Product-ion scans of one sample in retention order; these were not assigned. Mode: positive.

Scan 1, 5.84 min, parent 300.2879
300.2893 100
240.2352 1
109.1022 1
105.0751 1
104.0709 23
95.0869 1
85.1026 2
81.0712 1

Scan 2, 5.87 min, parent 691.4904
691.4879 100
133.0871 1
112.0872 3
111.0927 1
89.0601 2

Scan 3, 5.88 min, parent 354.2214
349.1599 12
348.1602 15
347.1512 61
345.1394 6
308.9045 13
289.1100 36
288.1688 6
275.0964 37
274.1617 18
273.1600 64
273.0829 11
252.1368 27
238.1322 32
237.1313 83
237.1094 6
235.0632 46
233.0492 7
221.0505 14
216.1122 16
215.0399 11
210.1115 12
208.1105 31
202.1065 27
201.1027 100
163.0052 53
160.9904 7
144.9946 32
95.0173 13

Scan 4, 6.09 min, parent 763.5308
763.5327 100
629.5815 1
369.4331 1
356.2874 1
356.2350 1
327.3107 1
259.2440 1
249.0134 1
133.0869 1
101.0724 3
95.0871 1
89.0609 1

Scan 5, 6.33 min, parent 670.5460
447.3571 6
365.2950 3
347.2863 4
293.2374 8
275.2216 9
221.1783 13
204.1712 3
203.1675 23
163.1356 4
149.1194 25
145.1245 23
143.1089 5
133.0862 6
132.1122 7
131.1086 100
129.0929 13
115.1135 3
113.0976 3
109.1027 3
89.0613 16
87.0456 4

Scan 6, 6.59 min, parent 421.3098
421.3096 100
366.2573 6
365.2473 18
357.2125 1
310.1907 1
309.1846 6
303.3205 1
195.1249 2
180.9919 2
133.0872 1
91.9241 1
89.0610 3
87.0451 1
85.1024 1

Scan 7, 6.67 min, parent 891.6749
891.6740 100
423.1143 1
326.8951 1
241.8049 1
164.7935 1
138.8743 1
133.0876 5
131.1078 1
113.0330 1
91.9275 1
89.0602 8
87.0454 1
85.1024 2

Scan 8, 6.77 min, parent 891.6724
891.6732 100
131.1083 1

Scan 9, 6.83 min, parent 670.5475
448.3563 3
447.3537 4
347.2803 3
293.2374 9
275.2255 8
221.1745 18
204.1709 3
203.1644 22
163.1341 3
149.1192 23
149.1065 4
145.1242 20
143.1078 3
133.0868 3
132.1113 3
131.1068 100
129.0929 13
117.0925 5
115.0765 4
109.1029 3
91.0761 3
89.0612 12
87.0451 4
83.0867 3
77.0606 3

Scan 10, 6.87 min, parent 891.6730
891.6735 100
131.1082 1

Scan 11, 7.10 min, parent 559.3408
447.3511 2
335.0896 22
281.0226 6
280.0303 14
279.0271 100
223.9708 4
222.9646 58
204.9541 7
188.9792 3
128.9247 5

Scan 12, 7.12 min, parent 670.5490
668.8604 4
447.5342 4
447.3548 7
293.2368 6
275.2243 7
221.1768 7
203.1648 24
149.1174 24
146.1257 3
145.1245 16
143.1079 3
132.1115 7
131.1084 100
129.0922 7
126.9065 4
117.0924 7
89.0610 21
85.1022 4

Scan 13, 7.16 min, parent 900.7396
837.6944 4
744.4542 5
661.5941 4
632.1268 4
624.9791 4
616.7537 4
591.7782 4
447.3539 8
307.2522 6
289.2408 7
289.2121 4
235.1912 8
217.1798 27
177.1136 5
163.1351 26
151.0444 3
146.1272 4
146.1165 4
145.1242 100
143.1087 16
133.0871 7
127.1131 4
117.0921 6
109.1027 13
101.0608 4
91.9240 4
89.0604 38
87.0452 7

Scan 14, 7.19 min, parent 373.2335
373.2380 29
328.2350 23
327.2268 100
275.9718 4
270.0674 4
199.2031 4
148.0879 5
90.9771 78

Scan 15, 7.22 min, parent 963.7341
963.7310 100
462.8396 2
287.7559 2
269.8287 2
246.7740 2
113.9480 2

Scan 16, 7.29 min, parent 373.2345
373.2390 21
328.2313 22
327.2269 100
324.8687 3
90.9772 51

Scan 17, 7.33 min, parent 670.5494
596.5271 5
271.9294 4
248.2362 4
203.1669 18
178.9525 17
164.8079 4
149.1192 20
145.1240 8
131.1066 100
120.0104 4
117.0923 5
91.9271 6
89.0608 10
87.0451 5
75.0452 4

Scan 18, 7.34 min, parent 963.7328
963.7310 100
101.0720 1
99.0929 1
91.9241 1

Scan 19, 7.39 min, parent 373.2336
373.2388 27
328.2307 23
327.2268 100
283.3026 4
130.8258 3
90.9772 68
81.0714 3

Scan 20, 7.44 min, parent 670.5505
608.7081 6
577.5244 6
335.9801 7
248.8868 8
221.1771 9
203.1664 22
189.0871 6
155.0299 6
149.1192 25
145.1238 12
131.1068 100
117.0920 7
89.0610 12
84.8727 5

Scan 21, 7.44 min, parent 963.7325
963.7310 100

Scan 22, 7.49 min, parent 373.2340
373.2380 27
328.2299 19
327.2267 100
327.1924 7
311.0467 3
192.0093 3
90.9771 61
80.9490 3

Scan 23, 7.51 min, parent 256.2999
256.2995 100
217.1225 6
216.1274 8
215.1071 10
214.1116 6
202.1109 2
188.0956 3
178.1101 2
177.1149 3
176.0954 6
175.0976 11
173.0844 6
161.0839 7
151.0997 5
149.0839 8
148.0880 3
137.0827 2
136.0885 5
134.0728 8
124.0884 3
111.0805 5
110.0730 9
109.0771 4
108.0568 3
104.0099 7
95.0613 3
87.9784 9
80.9491 5

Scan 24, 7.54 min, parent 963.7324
963.7302 100
467.4365 1
243.1055 1
211.7513 1
109.1180 1
91.9270 2

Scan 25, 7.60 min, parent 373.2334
373.2353 23
328.2316 25
327.2268 100
102.9767 2
90.9771 60
88.9439 3
80.1092 3

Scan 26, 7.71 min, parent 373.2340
373.2362 26
328.2361 26
327.2267 100
326.8594 3
312.9444 3
144.9643 3
90.9771 78
86.9223 2
80.9491 5

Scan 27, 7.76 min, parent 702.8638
430.9135 7
362.9260 21
294.9385 7
227.9546 4
226.9513 100
158.9640 46
90.9771 38

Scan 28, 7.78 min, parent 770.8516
430.9128 11
363.9364 2
362.9259 21
296.8706 2
294.9385 7
286.9948 2
227.9582 4
226.9514 100
226.9303 5
226.9204 3
216.9255 2
158.9641 46
90.9771 36
89.0610 3
80.9493 4

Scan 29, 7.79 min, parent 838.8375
817.2759 6
817.1084 9
430.9194 16
400.0591 4
362.9326 20
306.9001 5
303.2691 4
226.9511 100
158.9641 39
126.8312 4
105.9020 4
90.9773 50
89.0609 7
81.0350 4

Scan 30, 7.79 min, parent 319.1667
319.1663 100
278.1448 3
274.8546 4
256.8474 1
252.8767 5
237.1171 2
213.1158 1
184.8889 36
182.8963 1
149.0730 3
107.0616 1
90.9771 3
82.9458 1
80.9490 1

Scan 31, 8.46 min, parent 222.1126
222.1160 52
205.1246 5
200.9724 82
184.0750 6
182.9642 6
178.1254 23
178.1093 5
177.9563 63
174.9957 17
165.0931 5
163.0410 12
159.9712 11
159.9477 10
156.9829 41
155.9747 100
153.9610 6
149.0248 4
141.9604 16
137.9657 17
135.0815 3
135.0457 4
132.9601 10
123.0811 3
119.0495 29
114.9493 5
113.9640 21
102.9496 3
91.0555 12

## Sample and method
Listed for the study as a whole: Homo sapiens, environmental samples
Instrument: Orbitrap (Q-Exactive)
Study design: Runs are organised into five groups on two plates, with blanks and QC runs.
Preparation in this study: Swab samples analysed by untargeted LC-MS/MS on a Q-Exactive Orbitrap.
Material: swab
